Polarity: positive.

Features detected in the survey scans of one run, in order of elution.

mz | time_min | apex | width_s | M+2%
914.492 | 3.77 | 1.6e4 | 3 | -
761.587 | 3.77 | 1.3e4 | 5 | -
913.694 | 3.77 | 7.6e3 | 2 | -
768.240 | 3.77 | 6.2e3 | 2 | -
921.480 | 3.77 | 5.4e3 | 2 | -
921.876 | 3.77 | 4.4e3 | 2 | -
922.084 | 3.77 | 3.4e3 | 3 | -
653.358 | 3.77 | 3.3e3 | 1 | -
761.577 | 3.78 | 1.2e4 | 3 | -
921.681 | 3.78 | 6.0e3 | 3 | -
768.070 | 3.78 | 5.9e3 | 2 | -
658.631 | 3.78 | 3.3e3 | 1 | -
177.954 | 3.78 | 4.5e3 | 9 | -
124.086 | 3.79 | 4.7e3 | 59 | -
658.163 | 3.79 | 4.5e3 | 2 | -
665.137 | 3.79 | 4.4e3 | 2 | -
783.573 | 3.79 | 3.9e3 | 5 | -
554.279 | 3.79 | 3.1e3 | 2 | -
505.722 | 3.80 | 5.4e3 | 2 | -
255.942 | 3.81 | 1.0e4 | 3 | -
822.443 | 3.81 | 3.2e3 | 3 | -
653.534 | 3.82 | 4.7e3 | 2 | -
653.734 | 3.82 | 4.4e3 | 2 | -
653.927 | 3.82 | 4.1e3 | 3 | -
204.174 | 3.82 | 4.6e3 | 2 | -
844.844 | 3.82 | 4.2e3 | 3 | -
843.846 | 3.82 | 3.6e3 | 2 | -
844.252 | 3.83 | 7.7e3 | 2 | -
844.451 | 3.83 | 7.4e3 | 3 | -
657.820 | 3.83 | 6.6e3 | 2 | -
844.055 | 3.83 | 5.8e3 | 2 | -
676.798 | 3.83 | 1.1e4 | 2 | -
759.568 | 3.83 | 6.4e3 | 5 | -
315.177 | 3.83 | 3.2e3 | 2 | -
784.582 | 3.84 | 5.8e3 | 6 | -
272.936 | 3.85 | 6.0e3 | 4 | -
732.552 | 3.85 | 4.1e3 | 17 | -
950.490 | 3.86 | 1.2e4 | 3 | -
950.645 | 3.86 | 1.0e4 | 4 | -
866.866 | 3.86 | 6.5e3 | 2 | -
866.670 | 3.86 | 3.8e3 | 2 | -
478.327 | 3.86 | 3.1e3 | 13 | -
950.794 | 3.87 | 7.5e3 | 3 | -
732.561 | 3.87 | 3.9e3 | 4 | -
817.421 | 3.88 | 1.1e4 | 4 | -
398.762 | 3.88 | 4.5e3 | 16 | -
784.577 | 3.88 | 7.9e3 | 9 | -
831.561 | 3.88 | 3.6e3 | 3 | -
903.810 | 3.90 | 1.6e4 | 3 | -
723.523 | 3.90 | 9.7e3 | 2 | -
834.524 | 3.91 | 1.6e4 | 4 | -
678.117 | 3.91 | 1.4e4 | 7 | -
678.240 | 3.91 | 1.2e4 | 6 | -
903.985 | 3.91 | 1.1e4 | 3 | -
272.936 | 3.91 | 5.2e3 | 2 | -
774.844 | 3.91 | 2.3e4 | 7 | -
834.681 | 3.91 | 1.2e4 | 3 | -
678.432 | 3.91 | 6.7e3 | 3 | -
732.547 | 3.91 | 5.3e3 | 3 | -
774.988 | 3.92 | 1.9e4 | 4 | -
775.133 | 3.92 | 1.1e4 | 2 | -
678.364 | 3.92 | 8.3e3 | 3 | -
783.565 | 3.92 | 7.4e3 | 8 | -
834.366 | 3.93 | 2.1e4 | 3 | -
780.556 | 3.93 | 7.3e3 | 5 | -
723.322 | 3.93 | 1.8e4 | 2 | -
758.569 | 3.93 | 1.7e4 | 13 | -
638.227 | 3.93 | 7.1e3 | 3 | -
763.304 | 3.93 | 7.1e3 | 4 | -
637.225 | 3.93 | 5.6e3 | 4 | -
834.444 | 3.94 | 2.0e4 | 6 | -
812.432 | 3.94 | 1.5e4 | 2 | -
993.079 | 3.94 | 1.3e4 | 2 | -
803.430 | 3.94 | 7.7e3 | 3 | -
800.366 | 3.94 | 1.5e4 | 2 | -
992.635 | 3.94 | 1.3e4 | 4 | -
985.980 | 3.94 | 8.0e3 | 3 | -
893.676 | 3.95 | 1.9e4 | 3 | -
399.769 | 3.95 | 6.1e3 | 27 | -
799.539 | 3.95 | 1.6e4 | 4 | -
800.000 | 3.96 | 1.1e4 | 2 | -
606.131 | 3.96 | 2.0e4 | 2 | -
759.557 | 3.96 | 1.7e4 | 2 | -
739.969 | 3.96 | 1.6e4 | 5 | -
832.336 | 3.96 | 1.4e4 | 4 | -
740.191 | 3.96 | 1.3e4 | 5 | -
832.460 | 3.96 | 1.2e4 | 3 | -
659.440 | 3.96 | 7.2e3 | 3 | -
758.403 | 3.97 | 2.4e4 | 3 | -
946.747 | 3.97 | 1.8e4 | 2 | -
740.079 | 3.97 | 1.5e4 | 4 | -
834.601 | 3.97 | 1.3e4 | 4 | -
761.203 | 3.97 | 1.1e4 | 3 | -
850.335 | 3.97 | 8.4e3 | 3 | -
830.549 | 3.97 | 7.4e3 | 3 | -
690.368 | 3.97 | 1.5e4 | 3 | -
846.833 | 3.97 | 1.1e4 | 3 | -
946.884 | 3.97 | 1.1e4 | 4 | -
903.649 | 3.97 | 9.1e3 | 3 | -
740.303 | 3.97 | 8.9e3 | 4 | -
781.990 | 3.97 | 6.1e3 | 3 | -
761.598 | 3.98 | 1.2e4 | 1 | -
690.507 | 3.98 | 9.6e3 | 2 | -
723.661 | 3.98 | 8.7e3 | 3 | -
892.000 | 3.98 | 1.2e4 | 2 | -
239.966 | 3.98 | 4.6e3 | 4 | -
949.261 | 3.99 | 6.9e3 | 3 | -
843.444 | 4.00 | 1.4e4 | 4 | -
832.591 | 4.00 | 1.1e4 | 5 | -
788.845 | 4.00 | 1.1e4 | 5 | -
723.520 | 4.00 | 9.4e3 | 4 | -
660.529 | 4.00 | 6.3e3 | 3 | -
691.023 | 4.01 | 2.2e4 | 3 | -
836.445 | 4.01 | 1.6e4 | 4 | -
992.961 | 4.01 | 1.5e4 | 4 | -
690.232 | 4.01 | 1.5e4 | 4 | -
936.494 | 4.01 | 1.4e4 | 4 | -
832.723 | 4.01 | 1.2e4 | 7 | -
893.113 | 4.01 | 1.1e4 | 3 | -
635.707 | 4.01 | 1.1e4 | 3 | -
689.979 | 4.01 | 1.0e4 | 4 | -
756.837 | 4.02 | 2.0e4 | 4 | -
795.422 | 4.02 | 1.1e4 | 3 | -
802.418 | 4.02 | 1.0e4 | 3 | -
626.837 | 4.02 | 4.6e3 | 3 | -
661.441 | 4.03 | 8.4e3 | 2 | -
934.729 | 4.03 | 1.2e4 | 4 | -
884.682 | 4.03 | 8.4e3 | 3 | -
724.520 | 4.04 | 4.8e3 | 3 | -
786.598 | 4.05 | 8.3e3 | 13 | -
832.449 | 4.05 | 6.3e3 | 2 | -
782.565 | 4.05 | 9.5e3 | 8 | -
892.994 | 4.06 | 6.4e3 | 3 | -
808.579 | 4.06 | 7.4e3 | 6 | -
512.196 | 4.06 | 5.0e3 | 14 | -
231.907 | 4.07 | 4.5e3 | 5 | -
723.653 | 4.07 | 4.4e3 | 3 | -
846.778 | 4.07 | 1.4e4 | 5 | -
761.302 | 4.07 | 7.0e3 | 3 | -
832.590 | 4.07 | 5.9e3 | 3 | -
853.440 | 4.07 | 4.7e3 | 2 | -
846.951 | 4.08 | 2.0e4 | 3 | -
758.552 | 4.08 | 1.4e4 | 2 | -
847.282 | 4.08 | 1.4e4 | 3 | -
846.611 | 4.08 | 6.2e3 | 2 | -
780.555 | 4.08 | 4.3e3 | 2 | -
231.904 | 4.08 | 4.3e3 | 2 | -
802.422 | 4.08 | 7.1e3 | 2 | -
740.187 | 4.08 | 5.8e3 | 5 | -
762.597 | 4.08 | 5.3e3 | 2 | -
885.630 | 4.09 | 2.2e4 | 2 | -
948.677 | 4.09 | 1.4e4 | 3 | -
847.621 | 4.09 | 8.2e3 | 2 | -
739.960 | 4.09 | 5.0e3 | 2 | -
992.898 | 4.09 | 8.4e3 | 5 | -
723.248 | 4.10 | 9.5e3 | 2 | -
366.140 | 4.10 | 7.0e3 | 17 | -
949.492 | 4.10 | 5.1e3 | 3 | -
239.966 | 4.10 | 4.5e3 | 7 | -
947.947 | 4.10 | 4.2e3 | 3 | -
756.736 | 4.10 | 1.6e4 | 2 | -
760.593 | 4.11 | 1.5e4 | 3 | -
800.368 | 4.11 | 5.9e3 | 3 | -
989.849 | 4.12 | 6.3e3 | 2 | -
810.599 | 4.12 | 5.5e3 | 8 | -
296.117 | 4.12 | 4.9e3 | 2 | -
759.555 | 4.13 | 7.1e3 | 3 | -
722.522 | 4.13 | 6.5e3 | 4 | -
794.372 | 4.13 | 2.0e4 | 4 | -
690.938 | 4.13 | 1.1e4 | 2 | -
936.550 | 4.13 | 6.0e3 | 2 | -
299.112 | 4.13 | 4.1e3 | 1 | -
808.577 | 4.14 | 4.7e3 | 4 | -
933.781 | 4.14 | 1.0e4 | 3 | -
988.995 | 4.14 | 8.1e3 | 2 | -
836.442 | 4.14 | 7.3e3 | 1 | -
991.001 | 4.14 | 7.1e3 | 3 | -
797.215 | 4.15 | 2.0e4 | 3 | -
988.647 | 4.15 | 1.8e4 | 2 | -
988.763 | 4.15 | 1.5e4 | 4 | -
723.531 | 4.15 | 4.3e3 | 3 | -
836.290 | 4.15 | 1.0e4 | 5 | -
757.458 | 4.16 | 1.4e4 | 3 | -
836.130 | 4.17 | 1.4e4 | 4 | -
890.830 | 4.17 | 1.3e4 | 2 | -
797.435 | 4.17 | 8.1e3 | 2 | -
375.236 | 4.17 | 3.6e3 | 1 | -
843.942 | 4.17 | 3.5e3 | 3 | -
989.761 | 4.18 | 4.1e3 | 2 | -
797.269 | 4.19 | 1.2e4 | 5 | -
688.641 | 4.20 | 8.1e3 | 2 | -
722.295 | 4.20 | 9.6e3 | 2 | -
934.496 | 4.20 | 5.6e3 | 3 | -
824.115 | 4.20 | 4.0e3 | 5 | -
797.108 | 4.21 | 1.5e4 | 2 | -
832.599 | 4.21 | 3.5e3 | 3 | -
890.886 | 4.21 | 1.0e4 | 5 | -
487.154 | 4.21 | 5.5e3 | 2 | -
761.586 | 4.21 | 4.0e3 | 2 | -
927.125 | 4.21 | 3.9e3 | 3 | -
357.137 | 4.21 | 3.8e3 | 3 | -
266.174 | 4.22 | 8.0e3 | 2 | -
741.802 | 4.22 | 5.2e3 | 3 | -
703.569 | 4.22 | 4.5e3 | 6 | -
926.997 | 4.22 | 3.4e3 | 3 | -
882.468 | 4.23 | 9.0e3 | 6 | -
688.512 | 4.23 | 7.7e3 | 3 | -
658.705 | 4.23 | 6.4e3 | 3 | -
759.401 | 4.23 | 3.9e3 | 3 | -
890.766 | 4.24 | 9.3e3 | 2 | -
723.391 | 4.24 | 3.1e3 | 3 | -
797.164 | 4.25 | 1.1e4 | 3 | -
721.390 | 4.25 | 8.4e3 | 2 | -
782.569 | 4.25 | 4.8e3 | 3 | -
788.618 | 4.25 | 4.1e3 | 3 | -
786.340 | 4.26 | 1.3e4 | 3 | -
929.224 | 4.26 | 2.3e4 | 2 | -
798.945 | 4.26 | 4.2e3 | 2 | -
247.244 | 4.27 | 1.7e4 | 3 | -
854.869 | 4.27 | 4.2e3 | 8 | -
786.496 | 4.27 | 8.3e3 | 4 | -
852.123 | 4.27 | 7.6e3 | 2 | -
934.323 | 4.27 | 5.2e3 | 3 | -
439.164 | 4.27 | 5.1e3 | 3 | -
800.869 | 4.27 | 3.7e3 | 3 | -
479.141 | 4.28 | 1.9e4 | 3 | 106
929.313 | 4.28 | 1.7e4 | 4 | -
851.949 | 4.28 | 1.3e4 | 2 | -
786.421 | 4.28 | 1.1e4 | 5 | -
929.497 | 4.28 | 8.6e3 | 4 | -
946.318 | 4.28 | 5.9e3 | 4 | -
841.170 | 4.29 | 7.8e3 | 1 | -
202.215 | 4.29 | 6.8e3 | 2 | -
774.921 | 4.29 | 4.3e3 | 3 | -
290.074 | 4.30 | 7.5e3 | 4 | -
272.936 | 4.30 | 5.4e3 | 3 | -
841.398 | 4.31 | 9.6e3 | 4 | -
353.227 | 4.31 | 7.4e3 | 3 | -
891.064 | 4.31 | 3.7e3 | 4 | -
262.113 | 4.31 | 3.5e3 | 1 | -
890.713 | 4.34 | 6.1e3 | 6 | -
177.951 | 4.34 | 3.5e3 | 10 | -
199.182 | 4.35 | 1.3e4 | 3 | -
262.236 | 4.35 | 1.1e4 | 2 | -
782.567 | 4.36 | 4.1e3 | 17 | -
688.462 | 4.36 | 4.6e3 | 3 | -
841.350 | 4.37 | 7.9e3 | 3 | -
885.542 | 4.37 | 3.9e3 | 3 | -
918.312 | 4.37 | 3.7e3 | 1 | -
761.590 | 4.37 | 3.2e3 | 3 | -
177.954 | 4.37 | 3.4e3 | 7 | -
851.871 | 4.38 | 7.1e3 | 4 | -
891.060 | 4.38 | 3.7e3 | 2 | -
760.581 | 4.39 | 7.1e3 | 2 | -
272.933 | 4.39 | 6.3e3 | 9 | -
786.600 | 4.39 | 3.8e3 | 2 | -
721.482 | 4.39 | 3.6e3 | 2 | -
246.151 | 4.40 | 6.4e3 | 4 | -
272.936 | 4.41 | 6.5e3 | 2 | -
721.340 | 4.41 | 4.6e3 | 2 | -
216.098 | 4.41 | 4.4e3 | 3 | -
857.094 | 4.41 | 3.4e3 | 2 | -
841.452 | 4.42 | 5.6e3 | 3 | -
688.551 | 4.42 | 4.4e3 | 3 | -
841.559 | 4.42 | 4.4e3 | 2 | -
658.660 | 4.42 | 3.4e3 | 3 | -
797.162 | 4.43 | 7.7e3 | 4 | -
210.185 | 4.43 | 3.7e3 | 2 | -
126.990 | 4.43 | 3.2e3 | 6 | -
282.903 | 4.44 | 3.1e3 | 6 | -
761.587 | 4.45 | 3.9e3 | 7 | -
218.151 | 4.45 | 3.8e3 | 12 | -
794.273 | 4.45 | 3.3e3 | 2 | -
805.221 | 4.47 | 3.1e3 | 2 | -
721.433 | 4.48 | 3.5e3 | 3 | -
657.233 | 4.49 | 9.4e3 | 9 | -
786.599 | 4.49 | 3.7e3 | 5 | -
841.339 | 4.49 | 5.8e3 | 3 | -
241.978 | 4.51 | 1.5e4 | 2 | -
316.054 | 4.51 | 1.3e4 | 2 | -
188.919 | 4.51 | 1.2e4 | 1 | -
273.956 | 4.51 | 7.3e3 | 3 | -
231.907 | 4.51 | 7.0e3 | 16 | -
272.933 | 4.52 | 6.7e3 | 7 | -
141.958 | 4.52 | 4.6e3 | 25 | -
90.525 | 4.52 | 4.3e3 | 31 | -
255.945 | 4.53 | 9.8e3 | 29 | -
757.356 | 4.53 | 4.3e3 | 2 | -
928.936 | 4.53 | 3.6e3 | 2 | -
353.144 | 4.53 | 3.1e3 | 2 | -
181.120 | 4.54 | 3.1e3 | 2 | -
803.288 | 4.56 | 3.3e3 | 2 | -
688.559 | 4.56 | 3.1e3 | 3 | -
557.220 | 4.57 | 1.7e4 | 2 | -
255.942 | 4.59 | 1.0e4 | 7 | -
287.173 | 4.60 | 6.2e3 | 3 | -
231.907 | 4.62 | 6.2e3 | 8 | -
367.136 | 4.62 | 5.9e3 | 3 | -
316.248 | 4.62 | 5.4e3 | 2 | -
273.951 | 4.62 | 3.1e3 | 13 | -
250.177 | 4.65 | 8.1e3 | 6 | -
218.151 | 4.65 | 4.1e3 | 12 | -
257.975 | 4.65 | 3.2e3 | 5 | -
282.903 | 4.66 | 3.4e3 | 11 | -
147.031 | 4.67 | 3.6e3 | 3 | -
301.074 | 4.67 | 4.1e3 | 36 | -
219.899 | 4.67 | 3.3e3 | 2 | -
758.560 | 4.67 | 3.2e3 | 3 | -
362.194 | 4.68 | 3.3e3 | 2 | -
790.557 | 4.68 | 3.1e3 | 21 | -
239.966 | 4.68 | 7.2e3 | 9 | -
239.962 | 4.69 | 7.0e3 | 7 | -
271.188 | 4.70 | 8.6e3 | 2 | -
784.579 | 4.70 | 4.1e3 | 9 | -
247.173 | 4.72 | 4.8e3 | 2 | -
223.063 | 4.72 | 4.5e3 | 3 | -
231.904 | 4.73 | 5.4e3 | 3 | -
782.566 | 4.73 | 5.1e3 | 8 | -
292.149 | 4.74 | 1.5e4 | 3 | -
165.045 | 4.76 | 6.7e3 | 126 | -
236.999 | 4.76 | 5.5e3 | 55 | -
147.035 | 4.77 | 4.0e3 | 58 | -
256.954 | 4.77 | 3.1e3 | 12 | -
359.290 | 4.78 | 4.5e3 | 2 | -
206.188 | 4.78 | 3.4e3 | 2 | -
282.907 | 4.79 | 3.3e3 | 1 | -
257.975 | 4.80 | 3.1e3 | 4 | -
786.593 | 4.80 | 3.1e3 | 2 | -
786.608 | 4.80 | 3.8e3 | 2 | -
218.151 | 4.81 | 4.2e3 | 5 | -
177.951 | 4.82 | 4.0e3 | 32 | -
239.966 | 4.82 | 8.0e3 | 9 | -
348.200 | 4.83 | 3.4e3 | 2 | -
353.157 | 4.83 | 1.9e4 | 2 | -
126.990 | 4.84 | 4.6e3 | 26 | -
282.903 | 4.84 | 3.4e3 | 4 | -
255.945 | 4.85 | 1.1e4 | 7 | -
365.277 | 4.86 | 5.4e3 | 2 | -
129.978 | 4.87 | 3.5e3 | 15 | -
255.153 | 4.87 | 3.3e3 | 2 | -
255.010 | 4.88 | 3.5e3 | 49 | -
350.141 | 4.88 | 3.2e3 | 3 | -
171.136 | 4.90 | 3.4e3 | 2 | -
257.975 | 4.90 | 3.2e3 | 8 | -
218.151 | 4.91 | 4.5e3 | 8 | -
225.911 | 4.92 | 3.4e3 | 10 | -
318.297 | 4.93 | 3.4e3 | 2 | -
357.083 | 4.96 | 1.8e4 | 4 | -
348.079 | 4.96 | 1.5e4 | 4 | -
336.569 | 4.96 | 1.3e4 | 4 | -
349.093 | 4.96 | 4.5e3 | 4 | -
702.144 | 4.96 | 3.2e3 | 4 | -
616.751 | 4.97 | 1.6e4 | 2 | -
557.164 | 4.97 | 1.1e4 | 4 | -
656.166 | 4.97 | 8.1e3 | 4 | -
672.136 | 4.97 | 5.3e3 | 4 | 35
635.151 | 4.97 | 4.8e3 | 4 | -
498.149 | 4.97 | 4.7e3 | 4 | -
344.217 | 4.97 | 3.9e3 | 3 | -
340.090 | 4.97 | 3.4e3 | 4 | -
288.287 | 4.98 | 1.4e4 | 3 | -
385.306 | 4.98 | 5.0e3 | 2 | -
288.291 | 4.99 | 1.2e4 | 7 | -
245.080 | 4.99 | 4.0e3 | 2 | -
282.903 | 5.00 | 3.7e3 | 9 | -
198.938 | 5.01 | 1.3e4 | 61 | -
188.918 | 5.01 | 1.0e4 | 2 | -
101.949 | 5.01 | 8.8e3 | 74 | -
231.908 | 5.01 | 8.0e3 | 36 | -
280.096 | 5.01 | 7.9e3 | 3 | -
273.955 | 5.01 | 5.1e3 | 10 | -
158.960 | 5.02 | 1.1e4 | 116 | -
272.257 | 5.02 | 1.1e4 | 2 | -
218.148 | 5.04 | 4.8e3 | 4 | -
236.999 | 5.05 | 5.7e3 | 63 | -
758.575 | 5.05 | 3.6e3 | 5 | -
208.943 | 5.05 | 6.3e3 | 117 | -
256.954 | 5.06 | 3.6e3 | 24 | -
255.945 | 5.06 | 1.1e4 | 6 | -
126.994 | 5.06 | 4.8e3 | 3 | -
215.092 | 5.07 | 5.1e3 | 54 | -
282.903 | 5.07 | 3.6e3 | 5 | -
112.977 | 5.08 | 1.1e4 | 134 | -
443.232 | 5.09 | 3.9e3 | 3 | -
128.018 | 5.09 | 8.8e3 | 124 | -
786.592 | 5.09 | 3.2e3 | 2 | -
239.966 | 5.10 | 8.5e3 | 17 | -
535.205 | 5.11 | 1.6e4 | 2 | 107
318.105 | 5.11 | 1.2e4 | 3 | 50
177.952 | 5.11 | 4.0e3 | 17 | -
257.975 | 5.11 | 3.3e3 | 9 | -
160.986 | 5.12 | 7.0e3 | 127 | -
219.896 | 5.12 | 3.7e3 | 28 | -
399.768 | 5.13 | 3.4e3 | 32 | -
254.246 | 5.14 | 1.2e4 | 3 | -
273.951 | 5.15 | 3.2e3 | 5 | -
214.251 | 5.16 | 1.3e4 | 3 | -
350.985 | 5.16 | 5.7e3 | 4 | -
327.009 | 5.16 | 3.5e3 | 4 | -
348.990 | 5.16 | 5.8e3 | 3 | -
